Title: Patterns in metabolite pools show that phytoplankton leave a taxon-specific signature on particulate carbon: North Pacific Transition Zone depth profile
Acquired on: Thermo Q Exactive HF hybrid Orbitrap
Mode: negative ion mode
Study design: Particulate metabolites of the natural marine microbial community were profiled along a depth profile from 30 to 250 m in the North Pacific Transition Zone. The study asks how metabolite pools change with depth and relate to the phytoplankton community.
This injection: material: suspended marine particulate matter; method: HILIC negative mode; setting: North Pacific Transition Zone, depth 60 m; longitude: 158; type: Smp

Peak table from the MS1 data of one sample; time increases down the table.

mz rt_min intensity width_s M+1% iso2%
137.060 2.24 1.2e5 13 - -
125.060 2.25 2.2e5 12 - -
184.007 2.25 1.1e5 13 - -
92.021 2.27 3.6e5 5 - -
131.070 2.27 2.4e5 5 - -
181.087 2.27 1.9e5 13 - -
213.073 2.27 1.4e5 45 - -
135.044 2.28 3.7e5 5 - -
100.960 2.28 3.6e5 7 - -
157.086 2.28 2.5e5 5 - -
227.570 2.28 2.4e5 48 - -
158.008 2.28 1.7e5 27 - -
139.006 2.30 4.2e5 5 - -
173.118 2.30 3.5e5 4 - -
169.086 2.30 2.1e5 6 - -
262.086 2.30 2.1e5 6 - -
99.044 2.30 2.0e5 19 - -
187.061 2.30 1.1e5 8 - -
169.008 2.31 3.7e5 3 - -
60.980 2.31 2.5e5 20 - -
143.071 2.31 2.0e5 10 - -
141.055 2.31 1.5e5 5 - -
185.082 2.31 1.4e5 13 - -
101.035 2.33 3.5e5 5 - -
157.050 2.33 2.4e5 7 - -
60.974 2.33 1.6e5 30 - -
282.135 2.33 1.1e5 8 - -
268.072 2.36 2.4e5 10 - -
98.024 2.36 1.7e5 46 - -
61.037 2.36 1.2e5 7 - -
72.992 2.37 1.5e5 9 - -
338.910 2.37 1.0e5 7 - -
123.055 2.39 1.7e5 53 - -
167.053 2.39 1.2e5 14 - -
110.035 2.39 1.1e5 18 - -
114.019 2.40 1.9e5 20 - -
210.059 2.40 8.0e4 10 - -
170.996 2.42 3.7e5 67 - -
61.998 2.42 2.3e5 9 - -
325.185 2.42 1.3e5 10 - -
226.995 2.43 1.1e5 5 - -
132.056 2.45 3.6e5 10 - -
107.043 2.45 1.4e5 8 - -
145.051 2.45 1.3e5 8 - -
336.328 2.45 1.1e5 7 - -
138.019 2.46 1.2e5 9 - -
421.169 2.46 1.1e5 12 - -
164.035 2.48 9.3e4 9 - -
82.040 2.49 1.8e5 8 - -
281.249 2.49 1.2e5 13 - -
61.027 2.51 3.2e5 14 - -
60.974 2.52 1.9e5 23 - -
102.055 2.52 1.6e5 18 - -
81.045 2.52 1.2e5 16 - -
196.065 2.52 8.0e4 9 - -
60.957 2.54 2.5e5 6 - -
227.565 2.54 2.1e5 26 - -
105.935 2.54 1.2e5 8 - -
112.985 2.54 1.1e5 6 - -
99.044 2.54 9.5e4 6 - -
134.035 2.57 1.1e5 6 - -
82.029 2.57 1.0e5 8 - -
173.045 2.60 1.3e5 9 - -
72.992 2.61 1.4e5 21 - -
120.056 2.66 1.6e5 18 - -
132.867 2.69 1.4e5 11 - -
111.019 2.69 1.1e5 9 - -
61.027 2.72 3.6e5 9 - -
227.562 2.72 2.0e5 25 - -
167.053 2.72 1.2e5 8 - -
250.037 2.72 1.1e5 25 - -
80.011 2.72 1.1e5 8 - -
98.024 2.74 1.6e5 56 - -
116.906 2.74 1.0e5 16 - -
238.128 2.75 1.1e5 11 - -
158.911 2.78 1.4e5 24 - -
107.035 2.83 4.1e5 8 - -
82.029 2.83 2.2e5 5 - -
101.023 2.83 1.8e5 16 - -
114.019 2.83 1.7e5 6 - -
158.008 2.86 1.3e5 13 - -
238.109 2.87 2.0e5 19 - -
99.044 2.87 1.1e5 7 - -
61.027 2.89 3.4e5 36 - -
82.040 2.90 3.1e5 4 - -
60.974 2.90 2.0e5 15 - -
61.008 2.90 1.7e5 26 - -
199.170 2.90 1.4e5 34 - -
160.911 2.90 1.1e5 41 - -
61.003 2.92 3.5e5 9 - -
249.971 2.92 1.7e5 56 - -
246.057 2.95 1.1e5 14 - -
102.055 2.95 1.1e5 5 - -
61.009 2.96 2.0e5 29 - -
210.059 2.99 1.4e5 15 - -
61.010 2.99 1.4e5 8 - -
130.930 2.99 1.2e5 26 - -
99.044 2.99 1.1e5 17 - -
125.899 3.01 3.2e5 12 - -
311.169 3.01 1.5e5 22 - -
115.003 3.01 1.1e5 18 - -
238.128 3.01 1.1e5 8 - -
167.053 3.02 1.5e5 9 - -
125.035 3.04 4.4e5 14 - -
157.051 3.04 3.2e5 6 - -
123.055 3.04 3.0e5 6 - -
171.066 3.04 2.8e5 5 - -
92.024 3.04 2.0e5 5 - -
61.027 3.05 2.4e5 6 - -
132.867 3.07 1.5e5 25 - -
346.872 3.08 2.7e5 32 - -
100.960 3.08 2.1e5 35 - -
140.010 3.13 1.7e5 15 - -
182.012 3.13 1.7e5 25 - -
325.185 3.15 1.2e5 21 - -
163.076 3.15 1.0e5 10 - -
60.979 3.16 2.2e5 5 - -
89.023 3.16 1.7e5 68 - -
125.899 3.18 2.2e5 20 - -
348.870 3.18 2.2e5 20 - -
96.976 3.18 1.1e5 7 - -
154.087 3.21 1.9e5 101 - -
226.054 3.21 1.6e5 18 - -
184.007 3.21 1.0e5 6 - -
227.563 3.22 1.9e5 33 - -
72.992 3.24 1.4e5 19 - -
437.803 3.24 9.4e4 10 - -
214.833 3.30 2.7e5 29 - -
428.838 3.30 2.6e5 25 - -
60.974 3.30 1.7e5 22 - -
130.930 3.30 1.5e5 19 - -
127.896 3.30 1.4e5 20 - -
205.867 3.31 3.9e5 45 - -
212.835 3.31 2.9e5 10 - -
426.839 3.31 2.5e5 47 - -
560.877 3.31 2.0e5 84 - -
61.009 3.31 1.9e5 17 - -
207.865 3.31 1.2e5 9 - -
100.039 3.33 1.5e5 54 - -
562.875 3.33 1.1e5 6 - -
141.055 3.33 8.7e4 6 - -
123.055 3.34 1.5e5 8 - -
216.830 3.34 1.3e5 15 - -
115.939 3.34 9.9e4 9 - -
196.910 3.36 1.9e5 11 - -
105.935 3.36 1.3e5 41 - -
107.035 3.37 3.3e5 14 - -
171.066 3.42 1.3e5 30 - -
132.056 3.43 1.9e5 16 - -
238.128 3.43 1.3e5 20 - -
60.957 3.46 2.5e5 7 - -
158.008 3.46 1.5e5 28 - -
325.185 3.46 1.1e5 7 - -
227.561 3.48 2.0e5 9 - -
91.039 3.48 8.4e4 6 - -
102.055 3.50 1.1e5 7 - -
129.055 3.51 2.0e5 26 - -
239.140 3.54 2.9e5 39 - -
210.059 3.56 1.1e5 6 - -
158.911 3.57 1.0e5 31 - -
246.058 3.57 9.3e4 14 - -
284.268 3.59 3.0e5 96 - -
199.170 3.59 8.8e4 6 - -
60.975 3.60 1.9e5 30 - -
167.053 3.60 1.1e5 6 - -
169.069 3.62 3.1e5 7 - -
311.170 3.63 1.4e5 18 - -
293.177 3.66 1.3e5 8 - -
132.056 3.68 2.5e5 9 - -
72.992 3.69 1.6e5 12 - -
226.054 3.69 1.3e5 28 - -
81.045 3.72 1.5e5 61 - -
61.027 3.74 3.7e5 31 - -
137.035 3.74 2.1e5 28 - -
95.979 3.74 1.4e5 39 - -
199.170 3.75 1.3e5 6 - -
115.003 3.75 1.2e5 6 - -
134.035 3.77 1.2e5 12 - -
381.204 3.79 2.9e5 74 - -
111.019 3.79 2.0e5 15 - -
60.979 3.79 1.8e5 6 - -
421.169 3.79 9.7e4 15 - -
227.561 3.80 2.1e5 16 - -
158.008 3.80 1.4e5 22 - -
164.035 3.80 9.0e4 7 - -
256.237 3.83 3.2e5 43 - -
61.009 3.83 1.8e5 28 - -
102.055 3.83 1.3e5 21 - -
116.934 3.88 1.5e5 13 - -
60.974 3.91 1.8e5 20 - -
61.004 3.91 1.3e5 5 - -
110.975 3.92 3.0e5 13 - -
213.073 3.92 1.3e5 24 - -
238.128 3.92 1.1e5 14 - -
61.009 3.95 2.2e5 16 - -
101.023 3.95 1.6e5 70 - -
227.556 3.97 2.4e5 27 - -
98.024 3.97 1.6e5 37 - -
138.019 3.97 1.2e5 17 - -
72.992 4.00 1.7e5 22 - -
